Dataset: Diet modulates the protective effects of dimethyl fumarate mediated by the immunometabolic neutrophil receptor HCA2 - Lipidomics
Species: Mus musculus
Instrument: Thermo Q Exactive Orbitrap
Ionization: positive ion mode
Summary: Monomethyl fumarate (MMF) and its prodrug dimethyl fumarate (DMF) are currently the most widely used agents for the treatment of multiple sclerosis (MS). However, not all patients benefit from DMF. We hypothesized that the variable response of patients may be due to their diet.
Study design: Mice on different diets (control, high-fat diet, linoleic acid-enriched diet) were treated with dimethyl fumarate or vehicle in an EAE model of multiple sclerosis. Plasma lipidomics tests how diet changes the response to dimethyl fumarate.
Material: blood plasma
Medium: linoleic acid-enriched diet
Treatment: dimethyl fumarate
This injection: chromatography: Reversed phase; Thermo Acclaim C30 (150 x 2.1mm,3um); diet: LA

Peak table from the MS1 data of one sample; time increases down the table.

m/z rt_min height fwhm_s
813.693 20.51 1.0e7 11
1732.456 20.51 7.6e6 19
787.677 20.51 6.4e6 11
855.744 20.51 5.3e6 17
1728.507 20.51 4.6e6 22
563.503 20.51 4.0e6 11
1695.448 20.51 3.1e6 11
535.472 20.51 3.0e6 11
893.698 20.51 2.8e6 14
1668.427 20.51 2.5e6 11
509.456 20.51 2.5e6 11
537.488 20.51 2.5e6 11
1720.460 20.51 2.4e6 11
872.681 20.51 2.2e6 17
1834.503 20.51 2.1e6 11
589.518 20.51 2.0e6 14
561.487 20.51 1.8e6 14
757.668 20.51 1.8e6 11
872.700 20.51 1.8e6 11
752.712 20.51 1.7e6 11
1803.535 20.51 1.6e6 19
1642.412 20.51 1.4e6 14
1830.555 20.51 1.2e6 11
1797.487 20.51 1.2e6 11
1663.484 20.51 9.9e5 11
942.811 20.51 8.6e5 19
1784.488 20.55 1.2e7 11
1000.831 20.55 9.1e6 14
1758.473 20.55 9.1e6 11
599.503 20.55 8.0e6 22
865.725 20.55 7.6e6 14
964.855 20.55 4.9e6 11
919.715 20.55 4.5e6 11
726.696 20.55 4.4e6 11
1753.519 20.55 4.3e6 11
938.839 20.55 3.6e6 11
969.808 20.55 3.2e6 11
943.793 20.55 2.7e6 11
941.756 20.55 2.5e6 9
971.730 20.55 2.2e6 14
565.519 20.55 1.5e6 11
814.800 20.55 8.7e5 11
1810.504 20.60 1.3e7 8
979.771 20.60 1.2e7 11
1805.549 20.60 6.9e6 8
1779.536 20.60 6.6e6 11
1836.517 20.60 4.8e6 8
945.723 20.60 4.1e6 22
1831.563 20.60 3.2e6 8
891.741 20.60 3.1e6 11
1833.577 20.60 2.8e6 22
962.815 20.60 2.4e6 11
966.827 20.60 2.2e6 16
883.765 20.60 1.8e6 11
1100.918 20.60 1.0e6 14
1755.537 20.65 1.3e7 16
1051.913 20.65 9.9e6 27
1734.467 20.65 9.8e6 17
625.518 20.65 8.5e6 19
1716.506 20.65 8.1e6 8
1741.515 20.65 6.4e6 14
1690.485 20.65 3.3e6 14
1709.449 20.65 2.9e6 22
569.540 20.69 1.3e7 8
1729.523 20.69 1.1e7 11
832.747 20.69 8.1e6 13
712.602 20.69 5.7e6 11
848.879 20.69 4.8e6 13
1703.504 20.69 3.6e6 13
830.734 20.69 3.2e6 8
921.715 20.69 3.1e6 16
870.701 20.69 1.9e6 13
858.828 20.69 1.5e6 16
1025.896 20.69 1.5e6 19
663.453 20.69 1.2e6 96
1767.533 20.69 1.2e6 16
1634.432 20.74 1.3e7 11
1606.415 20.74 1.0e7 11
1787.504 20.74 7.0e6 22
1613.458 20.74 6.5e6 11
917.756 20.74 1.6e6 19
857.759 20.78 1.3e7 16
1781.548 20.78 7.1e6 22
875.878 20.78 6.7e6 16
875.717 20.78 6.6e6 13
1807.563 20.78 5.4e6 19
651.534 20.78 5.1e6 13
916.808 20.78 4.7e6 11
1813.521 20.78 4.6e6 19
947.726 20.78 3.6e6 13
895.713 20.78 3.2e6 22
1834.584 20.83 3.0e6 19
886.856 20.83 3.0e6 19
1719.532 20.87 5.0e6 14
936.875 20.87 3.7e6 16
981.789 20.87 3.5e6 19
868.848 20.87 3.3e6 11
589.518 20.92 1.1e7 11
909.792 20.92 1.0e7 8
1835.597 20.92 7.7e6 8
